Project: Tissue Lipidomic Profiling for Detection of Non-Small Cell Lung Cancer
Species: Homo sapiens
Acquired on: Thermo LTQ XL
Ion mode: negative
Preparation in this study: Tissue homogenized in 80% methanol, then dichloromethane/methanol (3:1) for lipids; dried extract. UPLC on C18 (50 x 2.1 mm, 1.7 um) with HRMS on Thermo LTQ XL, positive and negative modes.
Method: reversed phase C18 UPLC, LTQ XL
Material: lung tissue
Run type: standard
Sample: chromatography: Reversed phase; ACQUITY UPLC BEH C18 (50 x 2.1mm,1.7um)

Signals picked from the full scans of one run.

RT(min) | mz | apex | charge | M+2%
1.17 | 212.0823 | 3.0e4 | - | -
1.17 | 239.0932 | 2.2e4 | - | -
1.20 | 260.0577 | 4.2e4 | - | -
1.20 | 667.0626 | 3.9e4 | - | -
1.20 | 275.0689 | 3.0e4 | - | -
1.20 | 253.0728 | 2.5e4 | - | -
1.24 | 225.7954 | 3.4e4 | - | -
1.24 | 156.0192 | 3.4e4 | - | -
1.24 | 135.8936 | 3.2e4 | - | -
1.24 | 258.8435 | 2.8e4 | - | -
1.24 | 162.8924 | 2.5e4 | - | -
1.28 | 168.0656 | 3.5e4 | - | -
1.28 | 230.0566 | 2.6e4 | - | -
1.28 | 255.0523 | 2.3e4 | - | -
1.31 | 145.0225 | 3.3e4 | - | -
1.31 | 286.0735 | 2.5e4 | - | -
1.35 | 188.0093 | 4.6e4 | - | -
1.35 | 290.0396 | 3.4e4 | - | -
1.35 | 240.0523 | 3.2e4 | - | -
1.35 | 172.9984 | 3.1e4 | - | -
1.35 | 180.9226 | 2.9e4 | - | -
1.35 | 203.0455 | 2.6e4 | - | -
1.38 | 298.0558 | 3.2e4 | - | -
1.38 | 255.0232 | 2.3e4 | - | -
1.38 | 242.0568 | 2.2e4 | - | -
1.42 | 201.8472 | 3.9e4 | - | -
1.42 | 103.0386 | 3.5e4 | - | -
1.42 | 112.0027 | 3.3e4 | - | -
1.42 | 138.0294 | 3.1e4 | - | -
1.42 | 291.0342 | 2.1e4 | - | -
1.45 | 129.0445 | 3.5e4 | - | -
1.45 | 315.0715 | 3.4e4 | - | -
1.45 | 263.0574 | 3.0e4 | - | -
1.45 | 154.0863 | 2.7e4 | - | -
1.45 | 129.9745 | 2.4e4 | - | -
1.49 | 150.0185 | 3.6e4 | - | -
1.49 | 166.9070 | 3.4e4 | - | -
1.49 | 202.0252 | 2.3e4 | - | -
1.52 | 134.0235 | 3.8e4 | - | -
1.52 | 228.0409 | 3.5e4 | - | -
1.52 | 133.0224 | 3.0e4 | - | -
1.52 | 280.9970 | 2.5e4 | - | -
1.56 | 299.9190 | 4.5e4 | - | -
1.56 | 216.0308 | 4.1e4 | - | -
1.56 | 192.0406 | 3.4e4 | - | -
1.56 | 470.0246 | 3.1e4 | - | -
1.56 | 199.0505 | 2.8e4 | - | -
1.56 | 223.0258 | 2.6e4 | - | -
1.56 | 212.0824 | 2.3e4 | - | -
1.59 | 822.5305 | 2.5e4 | - | -
1.63 | 532.9257 | 4.7e4 | - | -
1.63 | 118.9913 | 4.6e4 | - | -
1.63 | 161.0710 | 4.0e4 | - | -
1.63 | 150.0661 | 3.8e4 | - | -
1.63 | 179.0453 | 3.6e4 | - | -
1.63 | 303.0713 | 3.2e4 | - | -
1.63 | 294.1792 | 3.2e4 | - | -
1.63 | 352.7077 | 2.9e4 | - | -
1.63 | 211.0973 | 2.7e4 | - | -
1.63 | 112.0390 | 2.7e4 | - | -
1.63 | 255.0720 | 2.4e4 | - | -
1.66 | 427.2876 | 4.7e4 | - | -
1.66 | 131.0431 | 4.6e4 | - | -
1.66 | 226.0617 | 3.9e4 | - | -
1.66 | 287.7909 | 3.8e4 | - | -
1.66 | 245.0577 | 3.6e4 | - | -
1.66 | 172.0618 | 3.1e4 | - | -
1.66 | 396.8910 | 2.9e4 | - | -
1.66 | 218.0514 | 2.7e4 | - | -
1.66 | 280.9831 | 2.4e4 | - | -
1.66 | 296.0500 | 2.4e4 | - | -
1.66 | 324.8690 | 2.1e4 | - | -
1.70 | 299.2592 | 3.6e4 | - | -
1.70 | 199.0969 | 3.3e4 | - | -
1.70 | 217.0362 | 3.0e4 | - | -
1.70 | 196.0437 | 2.9e4 | - | -
1.74 | 501.0919 | 4.3e4 | - | -
1.74 | 216.0408 | 3.7e4 | - | -
1.74 | 131.0603 | 3.1e4 | - | -
1.74 | 235.0732 | 2.9e4 | - | -
1.74 | 184.0144 | 2.4e4 | - | -
1.77 | 145.0144 | 4.5e4 | - | -
1.77 | 158.0542 | 3.5e4 | - | -
1.77 | 198.0412 | 3.3e4 | - | -
1.77 | 204.0408 | 3.0e4 | - | -
1.77 | 247.9212 | 2.6e4 | - | -
1.77 | 151.0137 | 2.6e4 | - | -
1.80 | 134.0459 | 4.2e4 | - | -
1.80 | 206.0714 | 2.7e4 | - | -
1.80 | 304.0553 | 2.6e4 | - | -
1.80 | 196.0145 | 2.5e4 | - | -
1.84 | 207.9754 | 4.0e4 | - | -
1.84 | 175.9585 | 3.9e4 | - | -
1.84 | 228.1600 | 3.4e4 | - | -
1.84 | 183.0384 | 2.9e4 | - | -
1.88 | 282.0344 | 3.0e4 | - | -
1.91 | 141.0739 | 3.5e4 | - | -
1.91 | 229.0726 | 3.4e4 | - | -
1.91 | 163.0390 | 3.0e4 | - | -
1.95 | 338.7881 | 3.8e4 | - | -
